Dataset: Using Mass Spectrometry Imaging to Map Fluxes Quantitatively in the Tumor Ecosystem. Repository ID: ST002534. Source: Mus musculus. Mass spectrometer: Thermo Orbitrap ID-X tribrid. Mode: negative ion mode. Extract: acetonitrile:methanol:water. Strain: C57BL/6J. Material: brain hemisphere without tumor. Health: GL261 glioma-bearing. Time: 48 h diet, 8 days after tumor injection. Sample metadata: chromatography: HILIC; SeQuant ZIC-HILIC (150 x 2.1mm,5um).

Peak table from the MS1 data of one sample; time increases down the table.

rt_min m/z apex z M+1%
3.20 251.089 2.7e4 - -
3.20 250.086 2.0e4 - -
3.20 249.082 2.0e4 - -
3.20 248.079 1.9e4 - -
3.20 306.058 1.9e4 1 16
3.20 252.093 1.8e4 - -
3.20 246.072 1.4e4 - -
3.20 139.044 1.1e4 - -
3.20 487.133 9.4e3 1 25
3.20 173.494 7.6e3 - -
3.20 157.013 7.4e3 1 21
3.20 147.049 7.2e3 - -
3.20 289.068 7.1e3 1 24
3.20 425.012 6.9e3 1 15
3.20 110.025 6.2e3 - -
3.20 121.029 5.9e3 - -
3.20 322.115 5.4e3 - -
3.20 495.160 4.3e3 - -
3.20 256.960 4.3e3 - -
3.20 314.085 3.6e3 - -
3.20 279.039 3.5e3 - -
3.20 496.165 3.3e3 1 46
3.20 312.078 3.2e3 - -
3.20 491.147 3.1e3 - -
3.20 390.116 2.8e3 1 30
3.20 102.020 2.5e3 - -
3.20 401.082 2.5e3 - -
3.20 417.079 2.4e3 - -
3.20 415.136 2.4e3 - -
3.20 372.105 2.3e3 - -
3.20 315.088 2.3e3 - -
3.20 490.141 2.3e3 - -
3.20 495.118 2.3e3 - -
3.20 392.122 2.0e3 - -
3.20 303.083 2.0e3 - -
3.20 274.970 1.8e3 - -
3.20 310.072 1.8e3 - -
3.20 309.068 1.8e3 - -
3.20 327.064 1.7e3 - -
3.20 501.139 1.7e3 - -
3.20 297.094 1.7e3 - -
3.23 127.076 3.0e4 1 6
3.23 217.083 1.8e4 - -
3.23 148.052 1.3e4 - -
3.23 78.959 8.0e3 - -
3.23 487.129 6.5e3 1 36
3.23 425.015 4.7e3 1 23
3.23 494.157 3.3e3 - -
3.23 223.103 3.1e3 - -
3.23 200.056 2.0e3 - -
3.23 154.998 1.8e3 - -
3.23 503.145 1.8e3 - -
3.27 146.046 3.2e4 - -
3.27 189.040 1.4e4 1 17
3.27 222.099 5.9e3 - -
3.27 72.993 4.3e3 - -
3.27 103.015 3.3e3 - -
3.27 381.107 3.2e3 - -
3.27 74.991 3.1e3 - -
3.27 386.124 2.7e3 - -
3.27 134.023 1.9e3 - -
3.27 196.072 1.7e3 - -
3.30 219.089 2.1e4 - -
3.30 218.086 2.0e4 - -
3.30 91.031 1.9e4 - -
3.30 190.082 1.8e4 - -
3.30 78.918 1.7e4 - -
3.30 220.093 1.7e4 - -
3.30 188.075 1.3e4 - -
3.30 221.096 1.1e4 - -
3.30 379.100 9.8e3 1 30
3.30 149.056 8.4e3 - -
3.30 187.042 4.3e3 - -
3.30 73.029 3.9e3 - -
3.30 195.044 3.9e3 - -
3.30 95.035 3.5e3 - -
3.30 151.062 3.3e3 - -
3.30 225.055 3.1e3 - -
3.30 387.127 2.8e3 - -
3.30 245.078 2.7e3 - -
3.30 382.110 2.6e3 - -
3.30 330.011 2.5e3 - -
3.30 328.004 2.5e3 - -
3.30 150.059 2.4e3 - -
3.30 384.117 2.4e3 - -
3.30 388.130 2.3e3 - -
3.30 93.009 2.3e3 - -
3.30 79.030 2.2e3 - -
3.30 74.025 1.9e3 - -
3.30 385.119 1.9e3 - -
3.30 224.106 1.8e3 - -
3.30 383.113 1.7e3 - -
3.33 191.085 2.1e4 - -
3.33 187.072 1.7e4 - -
3.33 322.988 1.7e4 1 16
3.33 136.033 1.6e4 - -
3.33 139.044 1.6e4 - -
3.33 136.028 1.0e4 1 16
3.33 147.029 8.0e3 - -
3.33 293.052 8.0e3 1 27
3.33 140.919 7.7e3 - -
3.33 173.009 6.7e3 - -
3.33 102.019 4.1e3 - -
3.33 344.035 3.6e3 2 39
3.33 140.048 3.6e3 - -
3.33 165.019 3.1e3 - -
3.33 332.009 2.6e3 - -
3.33 170.997 2.6e3 - -
3.33 331.007 2.5e3 - -
3.33 329.000 2.5e3 - -
3.33 333.013 1.9e3 - -
3.33 104.018 1.7e3 - -
3.36 192.089 1.7e4 - -
3.36 142.917 1.1e4 - -
3.36 99.926 6.8e3 - -
3.36 169.849 5.4e3 - -
3.36 167.851 4.0e3 - -
3.36 178.844 3.8e3 - -
3.36 254.933 3.5e3 - -
3.36 180.842 3.5e3 - -
3.36 130.087 2.9e3 - -
3.36 147.068 1.8e3 - -
3.39 188.075 3.2e4 - -
3.39 270.946 2.9e4 - -
3.39 272.944 2.7e4 1 9
3.39 157.013 1.4e4 1 13
3.39 199.091 9.0e3 - -
3.39 254.698 8.2e3 - -
3.39 116.927 5.8e3 - -
3.39 252.935 5.0e3 - -
3.39 346.118 4.2e3 - -
3.39 194.096 3.9e3 - -
3.39 717.694 2.2e3 - -
3.39 515.679 2.1e3 2 65
3.39 256.370 2.0e3 - -
3.39 163.061 2.0e3 - -
3.39 168.050 1.9e3 - -
3.39 276.966 1.9e3 - -
3.42 708.347 7.4e3 1 24
3.42 90.027 5.6e3 - -
3.42 252.884 3.3e3 - -
3.42 127.051 1.8e3 - -
3.45 193.092 6.7e3 - -
3.45 731.698 3.0e3 3 121
3.48 93.001 2.4e4 - -
3.48 91.031 1.8e4 - -
3.48 114.936 5.5e3 - -
3.48 258.921 4.3e3 - -
3.48 134.036 4.3e3 - -
3.48 93.019 4.1e3 - -
3.48 102.056 3.7e3 - -
3.48 254.882 3.5e3 - -
3.48 193.071 3.5e3 - -
3.48 117.019 2.9e3 - -
3.48 199.170 2.5e3 - -
3.48 145.062 1.7e3 - -
3.51 194.906 3.2e4 - -
3.51 154.947 2.4e4 - -
3.51 199.092 2.4e4 - -
3.51 173.009 9.7e3 - -
3.51 157.123 7.9e3 - -
3.51 130.931 6.9e3 - -
3.51 92.034 5.5e3 - -
3.51 155.002 5.5e3 - -
3.51 117.929 5.1e3 - -
3.51 344.036 5.1e3 - -
3.51 101.061 4.8e3 - -
3.51 132.929 4.2e3 - -
3.51 147.045 4.2e3 - -
3.51 130.022 4.0e3 - -
3.51 709.012 3.9e3 - -
3.51 245.097 2.8e3 - -
3.51 335.901 2.0e3 - -
3.51 732.358 2.0e3 3 96
3.51 140.083 1.7e3 - -
3.55 722.682 1.1e4 3 73
3.55 165.075 1.0e4 - -
3.55 188.032 2.4e3 - -
3.55 255.032 2.2e3 - -
3.55 156.944 1.8e3 - -
3.55 68.996 1.7e3 - -
3.58 166.052 6.4e3 - -
3.58 95.979 5.4e3 - -
3.61 164.069 2.1e4 - -
3.61 145.014 6.4e3 - -
3.61 164.068 4.8e3 - -
3.61 169.098 3.7e3 - -
3.61 167.057 3.1e3 - -
3.61 514.674 2.5e3 - -
3.61 93.973 1.8e3 - -
3.64 191.020 3.6e4 - -
3.64 95.980 3.2e4 - -
3.64 236.005 2.2e4 - -
3.64 336.898 1.2e4 - -
3.64 147.045 1.1e4 - -
3.64 722.354 1.0e4 3 100
3.64 185.022 7.5e3 - -
3.64 198.954 7.3e3 - -
3.64 235.954 7.0e3 - -
3.64 78.967 5.1e3 - -
3.64 121.029 4.9e3 - -
3.64 414.876 4.9e3 - -
3.64 102.056 4.1e3 - -
3.64 338.037 4.1e3 - -
3.64 116.934 3.5e3 - -
3.64 731.698 3.5e3 3 121
3.64 114.934 3.0e3 - -
3.64 173.957 2.8e3 - -
3.64 723.692 2.8e3 - -
3.64 396.865 2.7e3 1 35
3.64 255.229 2.5e3 - -
3.64 275.935 2.1e3 - -
3.64 315.023 2.1e3 - -
3.67 154.947 3.0e4 - -
3.67 99.009 2.6e4 - -
3.67 96.977 2.4e4 - -
3.67 111.009 2.1e4 1 8
3.67 75.962 1.8e4 - -
3.67 130.931 7.8e3 - -
3.67 117.929 5.6e3 - -
3.67 474.845 3.6e3 1 46
3.67 168.050 2.6e3 - -
3.67 199.170 2.5e3 - -
3.67 89.941 2.2e3 - -
3.70 87.009 6.9e3 - -
3.70 123.902 6.0e3 - -
3.70 155.046 5.3e3 - -
3.70 152.995 3.0e3 - -
3.70 155.947 2.8e3 - -
3.70 105.936 2.0e3 - -
3.70 118.927 1.7e3 - -
3.74 372.972 4.2e3 - -
3.74 83.014 4.0e3 - -
3.74 149.045 3.6e3 - -
3.74 335.902 2.5e3 - -
3.74 105.019 2.2e3 - -
3.74 292.891 2.1e3 - -
3.74 144.975 1.8e3 - -
3.74 171.103 1.7e3 - -
3.77 172.958 3.1e4 - -
3.77 152.995 1.2e4 - -
3.77 99.926 1.2e4 - -
3.77 71.014 1.0e4 - -
3.77 272.883 1.0e4 - -
3.77 195.906 7.1e3 - -
3.77 134.036 6.3e3 - -
3.77 78.967 5.7e3 - -
3.77 232.925 4.8e3 - -
3.77 178.051 3.8e3 - -
3.77 209.030 2.9e3 - -
3.77 192.911 2.6e3 - -
3.77 337.898 2.2e3 - -
3.77 338.895 1.7e3 - -
3.80 85.030 1.5e4 - -
3.80 156.006 1.3e4 - -
3.80 145.014 1.1e4 - -
3.80 276.932 7.9e3 - -
3.80 96.985 5.1e3 - -
3.80 260.036 4.6e3 - -
3.80 372.970 4.5e3 - -
3.80 142.998 3.9e3 - -
3.80 233.030 3.2e3 - -
3.80 171.139 3.2e3 - -
3.80 383.046 3.1e3 - -
3.80 310.902 2.3e3 - -
3.80 273.883 2.3e3 - -
3.80 350.860 2.2e3 - -
3.80 132.029 2.0e3 - -
3.80 257.026 2.0e3 - -
3.80 365.036 2.0e3 - -
3.80 308.956 1.8e3 - -
3.80 237.008 1.8e3 - -
3.80 354.960 1.7e3 - -
3.80 713.694 1.7e3 3 136
3.83 151.024 1.1e4 - -
3.83 130.087 7.2e3 - -
3.83 154.036 6.7e3 - -
3.83 108.020 6.3e3 - -
3.83 88.040 5.7e3 - -
3.83 130.023 4.3e3 - -
3.83 169.098 3.8e3 - -
3.83 345.022 3.5e3 - -
3.83 253.031 2.7e3 - -
3.86 152.993 3.2e3 - -
3.86 717.351 2.6e3 - -
3.86 178.051 2.5e3 - -
3.86 720.724 1.9e3 - -
3.86 348.033 1.8e3 - -
3.90 717.695 1.3e4 3 101
3.90 707.679 6.1e3 3 97
3.90 78.743 5.5e3 1 13
3.90 98.025 3.8e3 - -
3.90 78.781 3.5e3 - -
3.90 78.743 3.4e3 - -
3.90 625.042 3.3e3 - -
3.90 78.705 3.0e3 - -
3.90 631.798 2.7e3 - -
3.90 632.046 2.7e3 - -
3.90 78.780 1.9e3 - -
3.93 136.891 1.2e4 - -
3.93 178.072 6.1e3 - -
3.93 155.039 5.6e3 1 18
3.93 78.706 4.9e3 - -
3.93 115.076 2.4e3 - -
3.93 713.359 2.1e3 - -
3.96 78.959 3.4e4 - -
3.96 153.033 3.1e4 - -
3.96 108.020 1.9e4 1 15
3.96 154.036 1.7e4 - -
3.96 718.021 1.2e4 3 80
3.96 96.970 9.0e3 - -
3.96 718.356 7.9e3 - -
3.96 135.894 7.5e3 - -
3.96 132.868 6.6e3 - -
3.96 342.567 5.2e3 2 30
3.96 102.020 5.2e3 - -
3.96 78.958 4.6e3 - -
3.96 152.023 4.0e3 - -
3.96 92.025 3.7e3 - -
3.96 624.788 3.5e3 - -
3.96 719.050 2.9e3 - -
3.96 345.075 2.5e3 - -
3.96 126.031 2.0e3 - -
3.96 716.369 1.8e3 - -
3.99 156.006 1.8e4 - -
3.99 686.144 4.6e3 - -
3.99 132.900 3.4e3 - -
3.99 162.077 2.1e3 - -
4.02 142.998 1.2e4 - -
4.02 214.022 3.1e3 - -
4.02 625.035 2.4e3 2 91
4.05 130.086 3.7e4 - -
4.05 116.928 2.2e4 - -
4.05 116.072 5.1e3 - -
4.05 87.003 2.9e3 - -
4.05 153.031 2.3e3 - -
4.08 105.019 1.3e4 - -
4.08 125.900 1.0e4 - -
4.08 78.967 6.7e3 - -
4.08 140.986 6.5e3 - -
4.08 102.020 5.2e3 - -
4.08 543.180 4.2e3 - -
4.08 281.249 4.2e3 - -
4.08 121.041 4.0e3 - -
4.08 187.003 3.9e3 - -
4.08 158.118 3.4e3 - -
4.08 152.048 3.3e3 - -
4.08 350.109 3.3e3 - -
4.08 165.040 3.3e3 - -
4.08 117.056 2.3e3 - -
4.08 833.391 2.2e3 - -
4.08 160.098 2.0e3 - -
4.08 68.996 2.0e3 - -
4.08 352.115 1.9e3 - -
4.08 202.108 1.7e3 - -
4.11 272.084 1.7e4 - -
4.11 270.079 1.7e4 - -
4.11 271.082 1.5e4 - -
4.11 173.496 1.1e4 - -
4.11 270.077 8.2e3 - -
4.11 271.080 7.1e3 - -
4.11 226.989 4.5e3 - -
4.11 135.029 3.8e3 - -
4.11 621.544 3.2e3 2 82
4.11 625.286 2.5e3 - -
4.11 211.986 1.7e3 - -
4.14 123.902 3.0e4 - -
4.14 268.070 2.4e4 - -
4.14 276.104 2.3e4 1 19
4.14 135.030 1.7e4 - -
4.14 535.155 1.6e4 1 33
4.14 226.991 1.5e4 - -
4.14 576.149 1.4e4 1 47
4.14 614.538 1.3e4 2 37
4.14 173.495 1.1e4 - -
4.14 125.900 1.1e4 - -
4.14 190.036 1.0e4 - -
4.14 71.014 1.0e4 - -
4.14 114.936 7.5e3 - -
4.14 132.900 7.5e3 - -
4.14 577.148 7.3e3 1 51
4.14 579.160 6.5e3 - -
4.14 537.162 4.9e3 - -
4.14 538.164 4.9e3 - -
4.14 127.897 4.7e3 - -
4.14 545.189 4.5e3 1 37
4.14 311.077 4.4e3 - -
4.14 539.168 4.4e3 - -
4.14 580.163 4.4e3 - -
4.14 284.268 4.3e3 - -
4.14 102.056 4.1e3 - -
4.14 117.019 3.6e3 - -
4.14 544.183 3.6e3 - -
4.14 330.069 3.5e3 - -
4.14 581.160 3.2e3 - -
4.14 421.077 3.1e3 - -
4.14 148.040 3.0e3 - -
4.14 625.042 2.7e3 2 79
4.14 79.030 2.7e3 - -
4.14 294.072 2.4e3 - -
